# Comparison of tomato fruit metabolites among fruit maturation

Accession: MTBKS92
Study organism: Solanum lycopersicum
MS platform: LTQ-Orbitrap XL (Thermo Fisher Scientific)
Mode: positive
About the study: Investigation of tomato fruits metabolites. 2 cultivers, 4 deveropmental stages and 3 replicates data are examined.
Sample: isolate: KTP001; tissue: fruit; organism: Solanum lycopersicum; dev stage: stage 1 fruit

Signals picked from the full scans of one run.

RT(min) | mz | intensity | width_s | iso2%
1.46 | 448.181 | 6.4e4 | 7 | -
1.46 | 457.043 | 4.7e4 | 5 | -
1.46 | 263.196 | 4.2e4 | 8 | -
1.48 | 199.254 | 2.0e5 | 6 | -
1.48 | 183.078 | 1.3e5 | 8 | -
1.48 | 524.197 | 1.2e5 | 8 | -
1.48 | 578.018 | 1.0e5 | 14 | -
1.48 | 577.952 | 8.6e4 | 12 | -
1.48 | 577.916 | 8.3e4 | 8 | -
1.48 | 578.175 | 8.2e4 | 11 | -
1.48 | 327.082 | 7.5e4 | 16 | -
1.48 | 478.192 | 4.6e4 | 11 | -
1.48 | 170.045 | 3.9e4 | 10 | -
1.48 | 603.071 | 3.6e4 | 16 | -
1.50 | 363.155 | 1.8e5 | 7 | -
1.50 | 327.065 | 1.7e5 | 11 | -
1.50 | 578.133 | 9.4e4 | 6 | -
1.50 | 307.186 | 7.9e4 | 11 | -
1.50 | 578.188 | 7.6e4 | 12 | -
1.50 | 578.064 | 6.5e4 | 18 | -
1.50 | 577.936 | 4.5e4 | 9 | -
1.50 | 136.070 | 4.3e4 | 6 | -
1.50 | 277.092 | 4.2e4 | 14 | -
1.50 | 578.245 | 3.9e4 | 13 | -
1.50 | 198.469 | 3.3e4 | 17 | -
1.52 | 182.078 | 2.6e5 | 6 | -
1.52 | 206.102 | 2.3e5 | 8 | -
1.52 | 199.258 | 1.6e5 | 16 | -
1.52 | 182.072 | 1.3e5 | 8 | -
1.52 | 182.091 | 1.2e5 | 6 | -
1.52 | 165.051 | 9.9e4 | 8 | -
1.52 | 578.118 | 8.5e4 | 8 | -
1.52 | 578.211 | 7.8e4 | 6 | -
1.52 | 578.033 | 5.2e4 | 11 | -
1.52 | 199.176 | 4.4e4 | 18 | -
1.52 | 362.144 | 4.0e4 | 11 | -
1.52 | 318.191 | 3.6e4 | 9 | -
1.52 | 276.144 | 3.4e4 | 17 | -
1.54 | 578.110 | 1.5e5 | 7 | -
1.54 | 578.007 | 5.3e4 | 7 | -
